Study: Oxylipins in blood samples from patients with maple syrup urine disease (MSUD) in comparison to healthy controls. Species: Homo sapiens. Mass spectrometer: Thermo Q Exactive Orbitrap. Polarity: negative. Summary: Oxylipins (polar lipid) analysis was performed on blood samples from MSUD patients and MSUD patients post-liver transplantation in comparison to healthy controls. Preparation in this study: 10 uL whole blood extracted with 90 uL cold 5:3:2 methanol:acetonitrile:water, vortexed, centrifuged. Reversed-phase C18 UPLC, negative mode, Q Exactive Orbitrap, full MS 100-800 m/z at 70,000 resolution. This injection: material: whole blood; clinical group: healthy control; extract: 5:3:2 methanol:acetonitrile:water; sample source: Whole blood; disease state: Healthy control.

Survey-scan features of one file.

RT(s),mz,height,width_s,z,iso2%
24,106.040,1.0e7,23,1,-
24,136.050,1.9e6,16,-,-
24,122.035,1.7e6,16,1,-
24,148.051,1.6e6,16,1,-
24,163.062,1.3e6,16,-,-
24,134.035,1.2e6,17,1,-
24,145.051,9.1e5,21,1,-
24,140.045,8.6e5,16,-,-
24,137.034,7.0e5,17,1,-
24,113.034,6.9e5,16,-,-
24,164.046,6.8e5,15,-,-
24,175.062,6.6e5,15,-,-
24,152.045,6.2e5,15,-,-
24,166.061,6.2e5,16,-,-
24,118.040,5.8e5,19,-,-
28,107.035,8.4e5,19,-,-
28,159.067,5.3e5,24,-,-
29,116.927,7.2e6,9,-,-
31,164.934,1.9e6,4,1,12
31,226.918,5.2e5,5,-,-
32,174.955,2.2e7,2,-,-
32,278.915,7.0e5,4,1,30
32,114.987,6.7e5,2,-,-
32,294.893,8.7e5,4,1,-
32,131.983,7.7e5,5,-,-
33,158.978,2.2e7,4,-,-
33,118.965,6.8e5,5,-,-
33,178.948,6.7e5,5,-,-
33,114.987,8.1e5,3,-,-
33,175.959,8.8e5,5,-,-
34,288.937,2.2e7,4,1,14
34,402.917,8.1e6,4,1,27
34,304.914,7.6e6,4,1,-
34,418.895,5.7e6,3,1,16
34,146.960,4.4e6,5,1,-
34,386.940,2.6e6,4,-,-
34,532.875,2.3e6,3,1,31
34,516.897,1.8e6,4,1,48
34,434.872,1.4e6,3,-,-
34,548.853,1.3e6,3,1,18
34,387.941,1.2e6,4,-,-
34,388.937,1.1e6,4,1,12
34,132.980,8.2e5,5,-,-
34,278.908,7.5e5,4,-,-
34,504.880,5.5e5,3,1,39
34,272.959,2.3e7,4,1,27
34,244.964,2.5e6,4,1,28
34,262.930,1.5e6,4,1,62
34,174.955,2.7e7,3,-,-
34,130.982,5.7e6,5,-,-
34,160.975,3.1e6,5,-,-
34,159.978,2.7e6,5,1,-
34,486.882,1.7e6,1,1,18
34,470.904,1.7e6,2,1,27
34,502.859,6.1e5,1,-,-
34,600.863,5.5e5,2,-,-
34,616.840,5.3e5,3,-,-
35,112.984,3.6e6,1,-,-
35,356.924,2.4e6,2,1,13
35,340.946,1.0e6,2,1,30
35,372.901,9.5e5,2,-,-
35,554.869,7.2e5,1,-,-
35,226.966,9.3e6,1,1,14
35,294.953,5.0e6,1,-,-
35,362.941,3.8e6,1,-,-
35,242.944,3.5e6,1,-,-
35,378.916,2.9e6,1,-,-
35,424.911,2.2e6,1,-,-
35,310.931,1.9e6,1,-,-
35,440.887,1.4e6,1,-,-
35,508.874,1.2e6,1,-,-
35,492.898,1.2e6,1,-,-
35,394.891,1.2e6,1,-,-
35,622.855,6.9e5,1,-,-
35,112.984,9.0e6,2,1,-
35,248.960,2.3e6,1,-,-
35,180.972,1.4e6,2,-,-
35,316.948,1.1e6,1,-,-
35,264.935,1.0e6,1,-,-
36,348.001,1.3e6,1,-,-
36,128.958,1.1e6,4,-,-
36,238.932,1.1e6,2,-,-
36,216.937,1.0e6,2,-,-
36,322.893,5.5e5,2,-,-
36,306.920,5.2e5,2,-,-
36,148.949,2.0e6,3,1,43
36,164.926,1.7e6,3,-,-
36,254.906,6.2e5,3,-,-
36,166.923,5.4e5,2,-,-
36,170.943,6.3e5,4,-,-
37,225.061,2.9e6,6,1,-
37,228.903,6.5e5,5,-,-
37,312.865,6.0e5,3,-,-
37,328.839,5.1e5,3,-,-
37,338.989,1.2e7,3,1,3
37,102.955,4.3e6,7,-,-
37,157.011,2.7e6,6,-,-
37,154.897,9.1e5,7,-,-
37,565.048,7.7e5,3,-,-
37,244.877,6.9e5,5,-,-
